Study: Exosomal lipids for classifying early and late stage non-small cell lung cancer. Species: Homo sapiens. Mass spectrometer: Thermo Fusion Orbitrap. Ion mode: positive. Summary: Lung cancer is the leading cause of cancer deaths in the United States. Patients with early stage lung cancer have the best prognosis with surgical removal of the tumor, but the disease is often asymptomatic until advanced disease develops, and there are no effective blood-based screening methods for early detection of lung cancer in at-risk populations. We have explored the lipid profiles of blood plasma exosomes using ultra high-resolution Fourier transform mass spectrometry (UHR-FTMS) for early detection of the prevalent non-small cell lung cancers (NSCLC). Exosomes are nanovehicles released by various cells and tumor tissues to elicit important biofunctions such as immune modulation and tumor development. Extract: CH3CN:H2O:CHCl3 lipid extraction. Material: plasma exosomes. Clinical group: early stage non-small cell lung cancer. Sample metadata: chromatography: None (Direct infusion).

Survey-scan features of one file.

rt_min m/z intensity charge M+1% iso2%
6.98 389.257 1.4e5 - - -
6.98 759.638 1.4e5 - - -
7.07 173.449 2.6e5 - - -
7.07 516.301 1.1e5 - - -
7.16 318.218 2.0e5 - - -
7.16 430.914 1.6e5 - - -
7.16 1353.369 1.4e5 - - -
7.16 613.370 1.3e5 - - -
7.24 610.328 1.6e5 - - -
7.24 672.411 1.3e5 - - -
7.24 820.500 1.2e5 - - -
7.33 761.588 1.4e6 - - -
7.33 644.420 1.5e5 - - -
7.33 832.241 1.4e5 - - -
7.33 358.308 1.2e5 - - -
7.33 337.235 1.1e5 - - -
7.51 789.619 2.8e5 - - -
7.51 376.313 1.4e5 - - -
7.60 874.786 1.4e6 - - -
7.60 766.580 2.7e5 - - -
7.60 1352.370 1.9e5 - - -
7.60 968.883 1.7e5 - - -
7.60 584.473 1.6e5 - - -
7.60 424.282 1.4e5 - - -
7.60 368.389 1.3e5 - - -
7.69 203.143 1.5e5 - - -
7.69 1499.409 1.3e5 - - -
7.69 272.258 1.3e5 - - -
7.69 389.127 1.2e5 - - -
7.78 469.327 1.2e5 - - -
7.87 284.295 1.6e5 - - -
7.87 769.594 1.5e5 - - -
7.87 371.227 1.4e5 - - -
8.05 761.588 1.2e6 - - -
8.05 564.296 1.5e5 - - -
8.05 1000.901 1.4e5 - - -
8.14 338.342 2.5e7 - - -
8.14 464.143 1.5e5 - - -
8.23 759.637 1.4e5 - - -
8.23 661.493 1.3e5 - - -
8.32 491.796 1.6e5 - - -
8.32 692.480 1.5e5 - - -
8.32 287.277 1.4e5 - - -
8.41 878.729 1.4e5 - - -
8.50 766.578 2.4e5 - - -
8.50 308.243 1.5e5 - - -
8.50 207.174 1.2e5 - - -
8.59 566.889 1.7e5 - - -
8.59 570.458 1.3e5 - - -
8.59 322.318 1.2e5 - - -
8.68 735.573 1.4e5 - - -
8.68 908.552 1.4e5 - - -
8.68 272.258 1.3e5 - - -
8.68 636.424 1.3e5 - - -
8.77 704.657 1.4e5 - - -
8.77 746.606 1.3e5 - - -
8.77 584.452 1.2e5 - - -
8.86 652.418 6.8e5 - - -
8.86 769.593 1.4e5 - - -
8.86 1427.389 1.3e5 - - -
8.86 223.133 1.2e5 - - -
8.86 698.499 1.2e5 - - -
8.86 871.758 1.2e5 - - -
8.86 723.684 1.2e5 - - -
8.95 217.159 1.1e5 - - -
9.13 569.460 3.1e5 - - -
9.22 368.389 1.3e5 - - -
9.31 789.620 3.0e5 - - -
9.31 1010.925 1.6e5 - - -
9.40 498.901 1.7e5 - - -
9.58 569.460 3.5e5 - - -
9.58 538.431 1.4e5 - - -
9.58 692.480 1.3e5 - - -
9.67 685.203 1.4e5 - - -
9.75 1344.933 1.5e5 - - -
9.75 337.235 1.3e5 - - -
9.84 556.367 1.4e5 - - -
9.93 874.786 1.5e6 - - -
9.93 1321.161 1.4e5 - - -
9.93 774.528 1.3e5 - - -
10.29 667.622 3.6e6 - - -
